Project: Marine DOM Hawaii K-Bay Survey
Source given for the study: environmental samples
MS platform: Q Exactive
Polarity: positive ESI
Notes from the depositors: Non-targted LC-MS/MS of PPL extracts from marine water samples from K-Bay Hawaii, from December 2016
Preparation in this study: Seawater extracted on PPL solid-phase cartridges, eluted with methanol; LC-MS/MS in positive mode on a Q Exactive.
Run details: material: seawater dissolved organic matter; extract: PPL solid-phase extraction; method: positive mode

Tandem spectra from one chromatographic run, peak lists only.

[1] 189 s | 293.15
strong (>30%): 293.1497
medium (5-30%): 124.0758 159.1172 204.1029 230.1181 247.1430 248.0923 248.1282 249.1237 258.1127 261.1233 262.1074 275.1025 275.1386 276.0869 276.1239
weak (<5%): 109.0650 119.0857 122.0603 136.0758 138.0914 159.0805 173.0963 216.1029 232.0976 234.0770 247.1065 277.1223

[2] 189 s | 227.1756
strong (>30%): 100.1122 227.1756
medium (5-30%): 101.1155 209.1651 210.1680
weak (<5%): 83.0858

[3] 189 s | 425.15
strong (>30%): 213.0913 227.1068 243.1013 267.1005 271.0967 299.1278 301.1071 315.1219 317.1022 327.1227 343.1196 344.1168 345.0977 345.1357 361.1295 362.1255 363.1082 363.1462 373.1328 389.1282 390.1209 391.1045 391.1497 407.1432 408.1283 409.1147 409.1563 425.1481

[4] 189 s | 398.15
strong (>30%): 215.1065 229.0864 243.1010 245.1163 271.0973 275.0893 289.1069 317.1017 335.1147 345.0996 345.1329 353.1280 363.1052 363.1528 380.1370 381.1172
medium (5-30%): 111.0442 205.0856 217.0862 231.1018 257.0815 273.1112 299.0912 299.1272 317.1385 364.1070 381.1611 382.1188

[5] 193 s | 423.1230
strong (>30%): 405.1176 423.1245
medium (5-30%): 197.0962 201.0906 225.0911 239.1062 253.1225 271.0967 299.0923 301.1105 315.1248 331.1212 341.1036 342.1379 343.1230 346.1334 359.1133 360.1468 361.1328 377.1293 388.1038 388.1474 389.1237 391.1508 405.1697 406.1155 406.1578 407.1376

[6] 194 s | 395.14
strong (>30%): 377.1277 378.1164 395.1361
medium (5-30%): 187.1438 215.1070 227.1075 229.0859 241.1224 243.1017 257.1170 269.1173 285.1118 303.1260 313.1081 317.1096 318.1005 331.1200 332.1132 333.1396 349.1351 350.1219 351.1576 359.1145 360.1052 361.1271 363.1158 378.1660 379.1454

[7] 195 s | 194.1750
strong (>30%): 135.0441
medium (5-30%): 107.0492 107.0854 135.0800 136.0474 136.0756 138.0661 149.0600 149.0962 150.0914
weak (<5%): 89.0598 148.0758 176.0711

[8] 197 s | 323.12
strong (>30%): 164.0932 260.0910 273.1227 278.1024 291.1340 305.1085 305.1471 306.0977 306.1346 323.1198
medium (5-30%): 124.0759 138.0911 145.1010 161.0962 173.0958 189.0908 190.1224 203.1057 217.0840 218.0822 232.0966 234.1122 243.0816 259.0991 260.1286 277.1158 279.1336 288.1241

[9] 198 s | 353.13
strong (>30%): 201.0911 289.1089 290.1035 290.1390 307.1225 308.1138 318.0984 321.1080 335.1184 335.1589 336.1099 336.1463 337.1339 353.1262
medium (5-30%): 157.1018 159.0807 173.0964 199.1118 215.1069 227.1067 243.1019 271.0968 275.0968 276.1190 291.1271 309.1441 317.1075 318.1351

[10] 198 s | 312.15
strong (>30%): 87.0443 105.0700 117.0545 119.0855 133.1010 135.1015 147.0804 159.1170 161.0965 163.0753 177.0905 189.0907 203.1069 208.0963 220.0973 231.1018 234.1128 249.1099 250.1071 266.1040 266.1357 267.1368 277.1075 294.1006 294.1301 295.0807 295.1221 296.1127

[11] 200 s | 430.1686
strong (>30%): 86.0965 111.0438 189.0908 217.0860 227.1074 229.0866 233.0811 243.1012 259.0965 271.0963 289.1071 303.1219 313.1061 331.0810 331.1177 335.1125 349.0935 349.1295 350.1298 359.1124 367.0998 367.1397 377.0854 377.1245 395.0874 395.1353 396.1360 413.1418

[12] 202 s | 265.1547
strong (>30%): 166.0863 248.1276 265.1554
medium (5-30%): 85.0285 91.0544 105.0700 107.0856 110.0601 117.0548 120.0810 124.0756 131.0855 145.1010 159.0809 164.0709 174.0921 192.1020 202.1228 206.0813 206.1171 220.0954 220.1328 221.1291 234.0747 234.1129 247.1073 247.1463 248.0904

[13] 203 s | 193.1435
strong (>30%): 117.0911 135.0441
medium (5-30%): 107.0491 136.0755 148.0759 152.0710 162.0553 176.0704 176.1067
weak (<5%): 134.0595 147.0801

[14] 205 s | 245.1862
strong (>30%): 86.0966
medium (5-30%): 87.0998
weak (<5%): 245.1877

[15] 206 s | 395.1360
strong (>30%): 377.1279 378.1152 378.1629 379.1443 395.1335
medium (5-30%): 157.1016 201.0914 215.1066 241.1222 243.1011 257.1176 271.0969 285.1108 313.1089 315.1234 317.1063 331.1188 332.1148 333.1353 349.1308 350.1248 351.1543 359.1122 360.1120 360.1470 361.1295 363.1178 377.1692

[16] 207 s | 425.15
strong (>30%): 227.1067 241.0858 255.1016 273.1125 299.1275 343.1177 345.1353 361.1293 363.1501 373.1297 389.1267 390.1175 391.0942 391.1429 407.1398 408.1214 408.1703 409.1602 425.1451
medium (5-30%): 211.1117 213.0914 215.1069 229.0858 229.1227 297.1118 327.1228 345.0965 362.1287

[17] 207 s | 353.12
strong (>30%): 124.0756 173.0964 201.0909 203.1070 205.0853 215.1069 229.0864 229.1413 271.0994 271.1300 273.1122 289.1083 290.1037 290.1407 307.1230 308.1129 308.1508 309.1431 317.1041 318.0983 318.1344 319.1188 321.1447 335.1178 335.1600 336.1087 336.1459 337.1317

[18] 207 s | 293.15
strong (>30%): 275.1388 293.1492
medium (5-30%): 124.0758 138.0911 150.0913 216.1031 230.1170 233.1309 247.1435 248.1268 249.1247 258.1122 261.1238 262.1078 276.1229
weak (<5%): 99.0441 133.1012 136.0756 137.0596 145.1013 159.1170 176.1073 202.1231 229.1330 234.1129 275.1030 276.0876 277.1231

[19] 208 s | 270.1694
strong (>30%): 270.1698
medium (5-30%): 174.1278 192.1382 252.1594 253.1629
weak (<5%): 81.0702 83.0493 86.0964 93.0573 94.0653 118.0650 122.0601 127.0501 132.0806 136.0756 140.0704 164.1436 165.0911 175.1323 178.0867 182.1538 193.1425 202.1227 207.1014 210.1490 220.1341 234.1490 253.1083

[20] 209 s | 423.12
strong (>30%): 389.1220 405.1229 406.1572 423.1235
medium (5-30%): 86.0966 175.0751 229.0857 253.1220 257.1171 269.1173 281.1161 299.0915 313.1077 315.1227 332.1147 341.1394 342.1364 343.1181 346.1345 359.1153 360.1477 361.1311 377.1210 387.1475 388.1417 405.1719 406.1134 407.1390

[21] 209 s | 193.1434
strong (>30%): 135.0441
medium (5-30%): 107.0492 117.0910 148.0754 166.1223 176.0707 176.1063
weak (<5%): 105.0700 150.0914

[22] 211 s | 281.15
strong (>30%): 264.1220 281.1485
medium (5-30%): 87.0443 99.0441 105.0699 109.0649 119.0856 124.0758 133.0648 155.0703 161.0961 175.0752 175.1119 176.0710 190.0866 192.1021 194.1176 204.1031 218.0821 218.1174 222.1128 236.1276 237.1239 246.1129 249.1230 250.1072 263.1367 264.0867

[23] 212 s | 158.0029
strong (>30%): 97.0077 106.9920 125.0026
medium (5-30%): 78.9972 128.9508 135.9454 146.9613 153.9559
weak (<5%): 125.9610

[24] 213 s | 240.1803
strong (>30%): 103.0755
medium (5-30%): 104.0787 105.0103 147.1017 223.1546

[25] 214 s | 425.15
strong (>30%): 343.1182 345.1337 361.1305 373.1290 389.1219 391.1428 407.1369 408.1257 409.1568 425.1439
medium (5-30%): 213.0903 215.1074 227.1072 255.1008 273.1121 283.0959 299.1273 301.1073 317.1388 327.1227 345.0967 347.1157 362.1242 363.1045 363.1445 380.1364 391.1017 409.1121

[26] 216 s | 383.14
strong (>30%): 185.0961 203.1067 213.0917 215.1068 227.1068 229.1228 231.1013 243.1009 257.1176 259.0965 259.1339 273.1119 285.1116 301.1072 303.1223 319.1196 320.1161 321.1343 331.1176 337.1296 338.1241 347.1122 348.1095 349.1297 365.1246 366.1149 366.1657 367.1427

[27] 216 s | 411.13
strong (>30%): 171.0803 199.1124 227.1066 239.1071 241.1227 243.1013 255.1021 257.1169 259.0967 269.1160 285.1118 287.0919 303.1205 313.1066 329.1021 331.1185 347.1119 348.1115 348.1501 349.1297 359.1124 375.1033 375.1453 376.1445 377.1221 393.1158 394.1548 395.1342

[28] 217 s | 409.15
strong (>30%): 345.1352 374.1224 391.1472 392.1328 409.1520
medium (5-30%): 187.1118 199.1122 201.0914 225.0915 239.1063 257.1177 285.1121 299.1289 301.1083 327.1246 329.1394 332.1134 345.0974 346.1322 347.1147 347.1541 363.1470 364.1422 373.1318 375.1086 375.1505 391.1035 393.1569

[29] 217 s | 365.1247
strong (>30%): 347.1139 347.1626 348.1048 348.1476 365.1245
medium (5-30%): 136.0756 159.0804 173.0959 185.0958 187.1119 201.0916 213.0910 227.1069 241.0858 273.1146 301.1079 302.1050 302.1405 303.1305 319.1227 320.1152 320.1530 321.1458 329.1416 330.1358 331.1225 333.1065 349.1353

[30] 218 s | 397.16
strong (>30%): 173.0968 201.0914 213.0913 227.1071 229.0870 243.1009 245.1161 273.1120 289.1087 299.1279 301.1067 315.1227 317.1018 317.1384 333.1346 334.1302 335.1129 335.1458 345.1335 352.1407 361.1306 362.1257 363.1068 363.1463 379.1468 380.1342 381.1121 381.1631

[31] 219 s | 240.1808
strong (>30%): 103.0755
medium (5-30%): 104.0787 147.1016 223.1543
weak (<5%): 105.0102

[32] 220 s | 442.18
strong (>30%): 83.0494 99.0440 111.0440 191.0704 201.0913 215.1069 255.1019 273.1116 297.1115 301.1062 315.1220 319.1190 329.1014 333.1347 343.1172 347.1122 361.1292 371.1119 379.1425 389.1219 407.0925 407.1378 408.1344 425.1493
medium (5-30%): 213.0913 217.0863 305.1027 333.0982

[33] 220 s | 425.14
strong (>30%): 95.0492 185.0963 213.0915 217.0864 227.1073 255.1014 257.1159 273.1129 299.1277 315.1236 317.1393 343.1182 345.1344 347.1156 361.1291 362.1276 363.1475 373.1289 379.1434 389.1260 390.1192 391.1418 407.1355 408.1231 408.1737 409.1120 409.1573 425.1409

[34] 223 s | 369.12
strong (>30%): 161.0964 173.0967 175.0754 189.0905 199.1126 201.0911 217.0868 231.1013 243.1010 245.1174 287.1276 289.1070 289.1432 292.1197 305.1019 305.1390 306.1347 307.1183 317.1384 334.1307 335.1122 335.1491 351.1048 351.1524 352.1407 353.1216 353.1659 369.1159

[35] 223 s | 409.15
strong (>30%): 185.0961 197.0963 229.1228 241.1225 267.1017 271.0966 271.1318 281.1161 283.1333 285.1130 299.1278 317.1398 318.1364 327.1227 331.1184 345.1357 346.1299 364.1418 373.1291 374.1217 375.1483 377.1357 378.1237 391.1460 392.1314 392.1840 393.1207 393.1648

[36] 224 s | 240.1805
strong (>30%): 103.0754
medium (5-30%): 104.0787 147.1016 223.1542

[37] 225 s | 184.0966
strong (>30%): 124.0757 152.0707
medium (5-30%): 84.9598 125.0596 153.0741 184.0967
weak (<5%): 125.0790

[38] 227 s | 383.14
strong (>30%): 173.0958 187.1118 189.0906 201.0908 203.1069 215.1057 231.1005 245.0812 255.1026 257.1176 259.0971 273.1122 275.1275 285.1111 301.1068 303.1223 319.1186 320.1157 321.1343 331.1172 337.1279 347.1137 348.1088 349.1287 365.1241 366.1158 366.1613 367.1406

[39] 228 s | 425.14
strong (>30%): 227.1069 243.1015 255.1013 269.1168 301.1068 315.1224 327.1224 343.1187 345.1342 361.1302 362.1240 363.1063 363.1461 373.1289 389.1217 390.1153 391.0940 391.1419 407.1356 408.1312 409.1560 425.1414
medium (5-30%): 159.0805 199.1114 211.1119 215.1070 319.1187 408.1714

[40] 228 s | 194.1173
strong (>30%): 135.0441 194.1176
medium (5-30%): 91.0544 135.0803 166.1230 176.1068
weak (<5%): 89.0598 93.0700 107.0491 107.0855 121.0648 121.1011 134.0599 136.0475 149.0602 149.0964 150.0913 152.0702 153.0543 177.0908

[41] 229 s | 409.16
strong (>30%): 345.1366 346.1314 374.1236 375.1470 391.1439 392.1331 392.1762 393.1625 409.1542
medium (5-30%): 157.1012 185.0962 197.0964 199.1119 227.1068 255.1013 257.1174 269.1172 285.1125 299.1283 327.1212 329.1390 332.1149 347.1541 364.1419 373.1317 377.1332 378.1217 391.1021

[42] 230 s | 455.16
strong (>30%): 201.0912 213.0910 227.1068 269.1164 283.1322 285.1119 297.1123 301.1430 313.1065 329.1024 329.1385 357.1319 359.1124 373.1302 375.1061 375.1448 391.1411 392.1373 393.1171 393.1555 403.1431 420.1291 421.1087 421.1581 437.1460 438.1359 439.1628 447.3496

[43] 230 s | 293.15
strong (>30%): 293.1487
medium (5-30%): 95.0491 124.0759 132.0654 159.0805 159.1170 161.0959 187.1120 188.1070 201.0911 202.1225 204.1385 205.0863 206.1031 216.1025 229.1224 230.1180 234.1123 248.0924 248.1281 249.1601 258.1126 261.1228 262.1054 275.0987 275.1370 276.1230 276.1596

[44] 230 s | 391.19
strong (>30%): 149.0234 391.1929
medium (5-30%): 83.0494 109.0649 150.0270 167.0338 229.1412 311.1125 345.1381 373.1312 374.1217 374.1712
weak (<5%): 81.0701 111.0442 167.0704 175.0752 199.1119 230.1451 251.0917 271.0985 285.1154 293.1017 339.1077 346.1342 355.1211 373.1731

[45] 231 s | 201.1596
strong (>30%): 184.1333
medium (5-30%): 81.0701 121.1012 138.1278 139.1118 149.0962 156.1385 185.1365
weak (<5%): 93.0700 97.0649 166.1227 201.1599

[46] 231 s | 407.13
strong (>30%): 407.1334
medium (5-30%): 86.0966 109.0649 151.0752 175.0751 213.0910 227.1066 288.1265 297.1112 325.1079 343.1200 344.1153 344.1542 345.1370 361.1338 362.1263 362.1635 371.1142 371.1573 372.1468 373.1304 376.1461 385.1418 389.1222 389.1677 390.1189 390.1630 391.1430

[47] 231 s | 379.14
strong (>30%): 361.1309 379.1407
medium (5-30%): 95.0492 163.0753 183.1169 187.1115 211.1114 213.0912 225.1271 227.1072 255.1004 269.1177 273.1124 287.1292 297.1116 315.1238 316.1192 319.1230 333.1354 334.1307 343.1198 344.1162 345.1337 347.1229 361.1720 362.1205 362.1642 363.1479

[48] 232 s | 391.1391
strong (>30%): 149.0235 229.1410 391.1418
medium (5-30%): 109.0648 150.0266 167.0340 211.1123 339.1076 345.1376 373.1324 374.1212 374.1667
weak (<5%): 107.0854 110.0601 135.0800 137.0598 151.0755 185.0958 230.1457 285.1142 311.1133 327.1254 347.1597 359.1207

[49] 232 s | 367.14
strong (>30%): 187.1118 201.0906 215.1068 229.1218 287.1280 303.1236 304.1205 319.1290 321.1367 322.1315 331.1184 333.1338 335.1228 349.1329 350.1233 350.1651 351.1473 367.1404
medium (5-30%): 159.0808 173.0961 241.1230 243.1007 257.1171 261.1123 285.1127 289.1090 315.1226 332.1154

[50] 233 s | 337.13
strong (>30%): 319.1224 320.1138 337.1307
medium (5-30%): 124.0758 157.1012 159.0807 159.1169 173.0961 185.0964 201.0905 203.1056 213.0909 227.1074 231.0999 232.0979 245.1177 260.0913 273.1145 274.1087 277.1133 291.1265 292.1188 293.1498 305.1121 305.1492 319.1597 320.1508 321.1392

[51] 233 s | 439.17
strong (>30%): 109.0650 157.1012 175.0754 213.0908 227.1072 241.0852 253.1228 255.1012 269.1171 285.1115 297.1114 313.1422 359.1112 359.1510 375.1460 376.1433 377.1177 377.1604 387.1065 387.1475 403.1445 404.1373 405.1090 405.1643 421.1580 422.1436 423.1195 423.1686
